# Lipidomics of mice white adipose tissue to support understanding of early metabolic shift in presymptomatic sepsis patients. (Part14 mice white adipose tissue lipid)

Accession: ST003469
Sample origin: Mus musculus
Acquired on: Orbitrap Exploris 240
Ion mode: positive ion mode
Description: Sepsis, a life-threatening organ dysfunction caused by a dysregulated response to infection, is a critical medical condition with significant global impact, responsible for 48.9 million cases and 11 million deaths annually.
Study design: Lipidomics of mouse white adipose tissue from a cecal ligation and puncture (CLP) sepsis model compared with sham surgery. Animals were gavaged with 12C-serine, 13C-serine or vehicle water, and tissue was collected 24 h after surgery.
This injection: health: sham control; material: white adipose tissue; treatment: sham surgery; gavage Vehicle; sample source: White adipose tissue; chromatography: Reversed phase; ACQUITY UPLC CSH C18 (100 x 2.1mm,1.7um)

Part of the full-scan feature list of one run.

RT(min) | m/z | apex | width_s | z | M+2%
0.55 | 243.183 | 4.1e7 | 3 | 2 | -
0.55 | 485.358 | 2.3e7 | 3 | 1 | 5
0.55 | 221.170 | 3.4e6 | 2 | 2 | -
0.56 | 384.772 | 2.2e7 | 3 | 2 | -
0.56 | 302.196 | 3.2e6 | 3 | 1 | -
0.57 | 202.180 | 4.9e7 | 3 | 1 | -
0.58 | 316.212 | 9.1e7 | 3 | 1 | -
0.58 | 283.175 | 3.5e6 | 2 | - | -
0.58 | 239.149 | 3.2e6 | 2 | - | -
0.59 | 599.390 | 2.1e7 | 2 | - | -
0.60 | 221.111 | 1.8e9 | 4 | 1 | 5
0.61 | 240.080 | 1.0e7 | 6 | - | -
0.62 | 238.099 | 4.1e9 | 7 | 1 | 33
0.62 | 207.057 | 2.1e8 | 7 | 1 | 33
0.62 | 220.089 | 1.3e8 | 7 | 1 | 33
0.62 | 240.113 | 6.3e6 | 6 | - | -
0.62 | 227.449 | 4.1e6 | 6 | - | -
0.64 | 203.086 | 1.8e7 | 6 | - | -
0.64 | 241.093 | 5.0e6 | 8 | - | -
0.64 | 298.217 | 3.5e6 | 6 | - | -
0.65 | 430.244 | 8.7e6 | 5 | - | -
0.66 | 202.078 | 7.2e7 | 6 | 1 | -
0.66 | 219.174 | 7.8e6 | 4 | - | -
0.67 | 713.422 | 3.9e6 | 7 | - | -
0.67 | 375.210 | 3.5e6 | 5 | - | -
0.72 | 205.079 | 6.9e7 | 3 | 1 | 6
0.72 | 471.073 | 1.1e7 | 3 | - | -
0.72 | 613.352 | 6.0e6 | 3 | - | -
0.72 | 473.071 | 5.2e6 | 3 | - | -
0.72 | 267.001 | 5.2e6 | 3 | - | -
0.73 | 393.286 | 4.9e6 | 4 | - | -
0.73 | 272.060 | 3.9e6 | 5 | - | -
0.73 | 274.057 | 3.2e6 | 3 | - | -
0.74 | 449.348 | 1.0e7 | 4 | 1 | -
0.75 | 415.211 | 3.0e8 | 3 | 1 | 4
0.75 | 488.300 | 1.5e8 | 3 | 1 | 6
0.75 | 652.304 | 1.2e8 | 3 | 1 | 34
0.75 | 432.238 | 8.7e7 | 3 | 1 | 4
0.75 | 460.269 | 5.5e7 | 4 | 1 | 5
0.75 | 474.285 | 2.2e7 | 4 | 1 | -
0.75 | 281.138 | 7.2e6 | 4 | - | -
0.75 | 458.253 | 5.3e6 | 3 | 1 | -
0.75 | 453.168 | 5.1e6 | 5 | - | -
0.75 | 846.442 | 4.8e6 | 2 | - | -
0.75 | 847.444 | 4.4e6 | 2 | - | -
0.75 | 295.118 | 4.4e6 | 3 | 1 | -
0.75 | 397.201 | 4.1e6 | 3 | - | -
0.75 | 437.193 | 3.8e6 | 5 | 1 | -
0.75 | 299.121 | 3.2e6 | 3 | - | -
0.78 | 250.119 | 1.5e7 | 3 | 1 | -
0.87 | 245.111 | 7.3e6 | 3 | 1 | -
0.90 | 223.064 | 4.8e6 | 4 | - | -
1.08 | 297.082 | 5.5e7 | 3 | - | -
1.08 | 223.064 | 3.7e7 | 3 | - | -
1.08 | 389.112 | 2.9e7 | 3 | 1 | 18
1.08 | 299.062 | 2.3e7 | 3 | 1 | 14
1.08 | 371.101 | 1.7e7 | 3 | 1 | 16
1.08 | 298.082 | 1.1e7 | 3 | - | -
1.08 | 411.094 | 8.6e6 | 4 | 1 | 20
1.08 | 299.078 | 7.3e6 | 3 | 1 | 6
1.08 | 434.170 | 7.1e6 | 5 | 1 | 18
1.08 | 281.051 | 7.0e6 | 3 | - | -
1.08 | 225.043 | 6.6e6 | 3 | - | -
1.08 | 427.068 | 5.5e6 | 4 | 1 | 26
1.08 | 224.062 | 5.0e6 | 3 | 1 | 4
1.08 | 355.070 | 3.8e6 | 3 | 1 | 14
1.08 | 225.060 | 3.8e6 | 3 | - | -
1.09 | 520.340 | 1.7e7 | 4 | 1 | 5
1.18 | 400.415 | 5.8e6 | 3 | 1 | 4
1.23 | 356.389 | 5.7e7 | 3 | 1 | 3
1.37 | 496.340 | 1.2e7 | 4 | 1 | 5
1.41 | 219.174 | 3.5e6 | 3 | - | -
1.43 | 463.131 | 2.2e8 | 4 | 1 | 25
1.43 | 371.101 | 1.2e8 | 3 | 1 | 18
1.43 | 297.082 | 9.9e7 | 3 | - | -
1.43 | 223.064 | 8.4e7 | 4 | - | -
1.43 | 445.120 | 8.0e7 | 4 | 1 | 23
1.43 | 299.062 | 4.4e7 | 3 | - | -
1.43 | 480.157 | 4.4e7 | 4 | 1 | 26
1.43 | 298.082 | 2.2e7 | 3 | - | -
1.43 | 529.399 | 2.1e7 | 4 | 1 | 5
1.43 | 485.112 | 1.5e7 | 5 | 1 | 31
1.43 | 299.078 | 1.5e7 | 3 | 1 | 5
1.43 | 355.070 | 1.4e7 | 4 | 1 | 20
1.43 | 281.051 | 1.3e7 | 4 | 1 | 14
1.43 | 501.086 | 1.3e7 | 5 | 1 | 40
1.43 | 225.043 | 1.2e7 | 3 | - | -
1.43 | 224.062 | 1.1e7 | 3 | 1 | 7
1.43 | 300.061 | 8.2e6 | 4 | - | -
1.43 | 202.078 | 7.6e6 | 5 | 1 | -
1.43 | 522.204 | 6.4e6 | 5 | 1 | 30
1.43 | 301.058 | 5.7e6 | 4 | 1 | -
1.43 | 429.089 | 4.5e6 | 4 | 1 | 44
1.44 | 508.188 | 5.1e7 | 5 | 1 | 27
1.44 | 225.061 | 9.0e6 | 3 | - | -
1.44 | 467.125 | 5.5e6 | 4 | 1 | -
1.45 | 604.363 | 9.1e6 | 4 | 1 | 9
1.45 | 531.274 | 4.1e6 | 4 | 1 | -
1.60 | 654.332 | 4.4e6 | 4 | 1 | 8
1.84 | 382.368 | 3.6e6 | 4 | 1 | 4
